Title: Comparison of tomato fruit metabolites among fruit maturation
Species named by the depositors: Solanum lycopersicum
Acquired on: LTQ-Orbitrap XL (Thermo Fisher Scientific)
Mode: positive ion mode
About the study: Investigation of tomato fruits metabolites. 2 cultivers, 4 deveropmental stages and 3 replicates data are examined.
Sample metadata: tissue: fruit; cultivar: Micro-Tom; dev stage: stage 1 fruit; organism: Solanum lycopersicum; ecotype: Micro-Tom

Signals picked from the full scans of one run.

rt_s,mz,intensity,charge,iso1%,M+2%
179,320.134,7.3e4,1,13,-
184,151.097,8.2e4,-,-,-
184,482.187,7.6e4,1,21,-
190,113.060,9.7e4,-,-,-
190,279.988,3.0e4,-,-,-
192,187.097,5.1e4,-,-,-
192,390.139,4.4e4,-,-,-
192,346.222,4.0e4,-,-,-
194,265.023,6.9e4,-,-,-
194,293.123,6.1e4,-,-,-
194,251.034,4.5e4,-,-,-
194,193.143,3.7e4,-,-,-
194,199.002,3.7e4,-,-,-
196,131.070,5.5e4,-,-,-
198,251.139,3.8e4,-,-,-
200,344.137,2.9e4,-,-,-
202,221.092,3.7e4,-,-,-
202,196.091,3.2e4,-,-,-
209,125.986,1.3e5,-,-,-
213,153.127,3.3e4,-,-,-
217,171.149,2.0e5,-,-,-
217,146.118,7.3e4,-,-,-
219,199.003,3.8e4,-,-,-
221,332.207,3.7e4,-,-,-
221,278.160,3.2e4,-,-,-
223,203.118,1.2e5,-,-,-
223,359.104,3.8e4,-,-,-
223,248.113,2.7e4,-,-,-
225,177.034,8.4e4,-,-,-
225,584.219,6.1e4,1,23,-
225,327.384,3.0e4,-,-,-
227,134.987,4.6e4,-,-,-
229,198.998,3.2e4,-,-,-
230,235.185,3.0e4,-,-,-
234,158.118,1.4e5,1,9,-
234,199.001,2.8e4,-,-,-
236,327.376,3.1e4,-,-,-
240,231.170,2.0e5,1,10,-
240,215.128,4.4e4,-,-,-
242,298.150,4.0e4,-,-,-
242,290.160,2.8e4,-,-,-
244,122.096,1.6e5,1,9,-
244,105.070,8.7e4,-,-,-
250,123.080,7.3e4,-,-,-
252,201.008,1.8e5,-,-,-
252,371.316,6.3e4,-,-,-
254,280.049,6.4e4,-,-,-
254,155.003,5.8e4,-,-,-
254,113.133,4.5e4,-,-,-
254,404.264,3.8e4,-,-,-
254,350.217,3.2e4,-,-,-
256,220.039,3.6e4,-,-,-
256,181.086,3.0e4,-,-,-
256,327.363,2.9e4,-,-,-
258,169.086,1.0e5,1,11,-
258,242.085,6.5e4,-,-,-
258,107.070,3.8e4,-,-,-
264,391.284,1.5e5,-,-,-
268,158.003,1.8e5,-,-,-
268,167.013,8.1e4,-,-,-
268,244.238,6.6e4,-,-,-
268,199.004,3.2e4,-,-,-
270,392.288,4.2e4,-,-,-
271,204.027,3.1e4,-,-,-
271,129.127,2.8e4,-,-,-
273,309.144,4.4e4,-,-,-
273,232.154,3.9e4,-,-,-
275,352.233,3.6e4,-,-,-
275,199.002,3.4e4,-,-,-
275,334.222,3.4e4,-,-,-
277,266.069,3.3e4,-,-,-
291,480.171,1.5e5,1,23,-
291,239.139,1.3e5,1,13,-
293,318.155,5.3e4,-,-,-
293,304.175,2.9e4,-,-,-
295,306.191,5.1e4,-,-,-
297,141.959,1.9e5,-,-,-
297,376.233,4.3e4,-,-,-
297,312.165,2.7e4,-,-,-
299,113.964,2.9e4,-,-,-
303,452.176,2.1e5,1,22,-
303,370.171,6.5e4,1,26,-
303,198.999,3.4e4,-,-,-
303,191.091,3.2e4,-,-,-
305,262.128,1.3e5,1,11,-
307,420.153,3.9e4,-,-,-
307,327.393,2.8e4,-,-,-
309,469.145,1.8e5,1,21,-
309,204.123,4.7e4,-,-,-
313,135.102,6.1e4,-,-,-
313,614.229,4.4e4,1,32,-
314,1120.729,3.3e4,-,-,-
314,420.259,3.0e4,-,-,-
314,406.129,2.9e4,-,-,-
316,279.159,3.5e4,-,-,-
318,421.134,3.4e4,-,-,-
320,436.342,4.6e4,-,-,-
322,327.407,3.1e4,-,-,-
322,410.202,2.9e4,-,-,-
326,360.132,8.4e4,1,12,-
